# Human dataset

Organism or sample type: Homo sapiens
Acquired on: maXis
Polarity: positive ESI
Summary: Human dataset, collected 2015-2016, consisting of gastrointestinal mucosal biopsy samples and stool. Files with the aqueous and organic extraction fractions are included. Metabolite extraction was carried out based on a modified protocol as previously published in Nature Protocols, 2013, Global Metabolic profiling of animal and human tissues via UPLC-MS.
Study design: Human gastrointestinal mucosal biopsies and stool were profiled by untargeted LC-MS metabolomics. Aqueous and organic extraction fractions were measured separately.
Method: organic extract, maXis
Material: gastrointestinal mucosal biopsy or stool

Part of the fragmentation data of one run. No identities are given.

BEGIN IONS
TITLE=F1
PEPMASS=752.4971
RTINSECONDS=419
109.093 9
119.076 14
143.073 7
147.106 11
184.057 62
203.164 15
213.141 8
269.205 11
294.292 12
307.275 29
308.271 12
339.262 9
341.279 9
361.245 100
362.248 40
363.257 8
375.217 8
389.272 8
392.259 25
393.263 12
493.316 7
611.495 14
END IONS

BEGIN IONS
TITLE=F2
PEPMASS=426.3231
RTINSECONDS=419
86.086 8
107.078 13
121.092 8
132.053 9
135.067 12
135.106 13
144.091 18
151.142 8
163.000 8
163.137 14
167.134 8
184.060 35
240.016 9
247.193 10
247.222 10
250.022 10
263.240 8
265.232 12
340.191 11
343.166 12
367.255 35
426.324 100
END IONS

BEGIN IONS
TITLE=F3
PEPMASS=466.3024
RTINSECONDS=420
155.002 7
294.299 100
295.301 22
312.308 28
313.310 7
392.270 9
448.292 9
466.302 14
END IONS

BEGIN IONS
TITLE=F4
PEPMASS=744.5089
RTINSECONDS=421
121.092 8
147.104 4
151.142 5
184.062 68
185.067 4
265.237 5
267.251 6
294.298 5
306.258 5
308.276 5
466.304 4
603.499 100
604.502 41
605.508 15
END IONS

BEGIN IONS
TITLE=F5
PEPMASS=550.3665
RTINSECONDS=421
104.103 16
184.067 100
185.070 7
367.307 4
532.354 6
550.367 22
END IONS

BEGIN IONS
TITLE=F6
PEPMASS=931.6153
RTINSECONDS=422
294.305 18
312.315 12
448.302 11
466.312 100
467.315 22
END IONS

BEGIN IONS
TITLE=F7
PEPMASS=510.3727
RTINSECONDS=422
98.981 5
104.103 96
105.105 8
124.995 23
166.057 13
184.066 100
185.070 9
312.316 4
336.318 6
367.307 27
368.311 11
507.313 7
510.371 68
END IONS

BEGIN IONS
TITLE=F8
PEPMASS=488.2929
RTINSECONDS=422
120.961 5
136.925 9
145.993 10
176.985 51
192.949 5
194.996 7
210.960 7
294.303 11
295.309 4
308.937 4
312.315 4
365.287 7
427.245 13
443.202 5
445.252 100
446.254 24
447.260 5
461.212 12
462.221 6
479.228 7
488.292 6
END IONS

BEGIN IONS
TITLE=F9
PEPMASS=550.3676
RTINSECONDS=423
104.103 17
124.995 5
184.067 100
185.070 5
550.367 17
END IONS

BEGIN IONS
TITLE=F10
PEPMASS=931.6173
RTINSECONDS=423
294.305 18
312.314 12
448.302 11
466.313 100
467.316 20
END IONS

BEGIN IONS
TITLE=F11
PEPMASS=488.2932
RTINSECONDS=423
120.962 6
136.925 8
145.992 8
176.985 38
192.951 9
194.998 5
210.962 8
228.969 5
290.920 5
294.303 6
308.939 5
312.314 5
365.292 4
427.246 8
443.206 5
445.253 100
446.257 28
461.221 6
479.227 5
488.294 7
END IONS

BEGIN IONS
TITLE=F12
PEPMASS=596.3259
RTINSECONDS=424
115.033 15
155.005 4
171.056 6
184.065 9
189.066 13
267.255 7
310.290 6
341.288 28
455.314 100
456.317 33
457.318 5
END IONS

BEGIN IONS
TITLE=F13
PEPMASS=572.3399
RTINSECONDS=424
104.102 18
104.121 5
105.101 5
106.112 5
146.974 37
163.104 5
181.151 5
184.063 8
211.084 5
261.035 5
299.977 5
367.303 22
390.281 6
419.234 5
478.307 5
513.269 100
514.273 47
515.271 7
520.210 5
531.973 4
565.101 5
572.338 23
END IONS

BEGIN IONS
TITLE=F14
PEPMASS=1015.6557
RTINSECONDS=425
104.100 12
173.070 4
184.064 30
294.301 5
466.312 7
532.353 5
550.359 100
551.361 27
552.372 5
668.362 5
END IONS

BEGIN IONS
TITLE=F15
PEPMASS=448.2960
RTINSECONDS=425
94.983 11
107.077 11
112.994 38
124.991 17
136.925 11
139.109 11
145.094 11
149.127 11
150.019 11
154.938 11
169.016 100
173.008 11
184.064 31
191.127 12
235.743 11
339.273 76
339.352 11
394.419 12
397.932 12
410.235 11
418.228 11
432.221 11
END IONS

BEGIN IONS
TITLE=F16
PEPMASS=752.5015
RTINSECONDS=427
105.061 8
119.075 8
123.106 8
129.047 7
133.091 7
135.108 8
157.088 10
171.106 9
175.136 10
184.059 84
185.063 8
203.164 32
294.293 9
307.277 24
339.265 13
361.245 100
362.250 30
363.253 10
389.270 9
392.261 42
393.267 13
611.493 13
END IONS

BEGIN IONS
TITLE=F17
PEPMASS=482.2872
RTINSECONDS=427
96.082 4
140.058 7
148.045 4
155.001 9
164.142 5
184.057 12
197.003 5
226.150 4
230.260 4
310.286 25
311.286 4
339.261 17
341.279 100
342.284 17
343.285 5
379.072 4
441.829 5
END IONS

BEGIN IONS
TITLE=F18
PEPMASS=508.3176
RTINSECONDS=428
98.974 8
104.095 39
124.986 66
125.990 6
149.111 10
154.996 10
166.044 20
173.001 7
181.008 37
182.009 6
184.053 100
185.056 10
186.055 6
240.073 27
310.280 6
336.291 14
341.266 16
341.316 7
367.279 66
368.285 22
369.255 7
508.320 81
END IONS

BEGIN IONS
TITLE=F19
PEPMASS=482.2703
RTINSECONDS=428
91.044 7
94.073 6
104.095 6
119.082 7
121.055 7
123.102 10
126.077 6
149.084 6
154.993 15
184.055 13
189.074 7
198.030 7
216.045 6
247.217 7
285.256 9
297.091 6
310.275 20
311.281 7
333.099 6
339.250 20
341.267 100
342.272 16
END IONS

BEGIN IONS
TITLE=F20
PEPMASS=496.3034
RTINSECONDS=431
98.977 5
104.097 10
142.013 7
154.999 7
173.006 4
184.059 44
198.039 5
281.261 6
313.252 4
324.303 22
355.295 100
356.298 18
357.298 6
435.250 5
496.304 8
END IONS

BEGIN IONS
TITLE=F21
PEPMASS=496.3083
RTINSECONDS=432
104.099 6
124.992 4
155.001 5
181.071 4
184.061 33
215.047 4
324.305 20
355.298 100
356.300 28
357.303 6
435.250 6
496.308 6
END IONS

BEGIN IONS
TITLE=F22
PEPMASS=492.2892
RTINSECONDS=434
154.994 6
320.295 100
321.297 31
338.306 34
339.304 8
418.261 6
474.280 8
492.289 16
END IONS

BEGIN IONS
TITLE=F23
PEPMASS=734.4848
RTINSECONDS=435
124.985 5
184.053 100
185.055 7
341.267 5
549.314 10
673.292 11
674.295 5
732.357 6
734.480 5
END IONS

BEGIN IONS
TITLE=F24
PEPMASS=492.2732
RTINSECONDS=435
154.988 8
184.045 6
320.284 100
321.288 21
322.293 5
338.292 27
339.294 5
418.248 8
474.263 11
492.273 17
END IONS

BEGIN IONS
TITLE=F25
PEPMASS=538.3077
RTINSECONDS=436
104.092 24
105.095 4
124.981 11
184.047 100
185.050 7
355.267 5
520.303 6
538.308 28
END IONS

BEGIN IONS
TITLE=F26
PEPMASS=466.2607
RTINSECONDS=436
98.964 5
141.048 5
154.987 12
162.992 5
177.030 5
184.047 11
195.959 5
289.906 8
294.273 100
294.320 8
295.272 26
312.279 30
313.283 9
314.185 5
344.110 5
392.231 8
393.238 11
448.248 5
463.243 5
463.374 5
464.303 5
466.263 10
END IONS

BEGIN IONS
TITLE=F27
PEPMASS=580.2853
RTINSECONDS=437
98.972 6
115.024 24
135.101 7
137.114 5
143.052 6
154.990 7
184.051 10
189.051 100
190.055 12
208.995 14
251.000 13
269.007 9
294.277 65
295.281 12
307.259 13
341.262 10
392.242 96
393.245 13
395.263 9
438.257 5
439.285 84
440.292 23
END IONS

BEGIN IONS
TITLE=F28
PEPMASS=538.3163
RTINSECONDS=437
104.094 24
124.984 7
184.050 100
185.053 12
355.277 8
520.306 8
538.319 21
END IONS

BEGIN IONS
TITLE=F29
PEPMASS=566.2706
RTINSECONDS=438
101.007 15
109.089 13
135.096 16
150.082 12
154.997 20
156.118 13
175.037 36
226.048 15
236.984 23
259.096 13
267.237 16
294.277 90
295.288 18
306.076 18
310.270 12
339.173 13
358.021 12
381.285 19
392.242 78
393.246 19
394.272 29
425.270 100
END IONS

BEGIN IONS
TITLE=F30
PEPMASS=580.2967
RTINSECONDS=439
95.074 6
115.025 28
154.993 10
171.047 13
173.061 22
184.052 15
189.055 83
208.999 9
251.004 20
267.238 9
269.015 8
294.282 47
295.285 11
307.265 14
308.271 8
341.270 8
392.250 56
393.250 26
395.272 10
396.269 7
439.294 100
440.296 33
END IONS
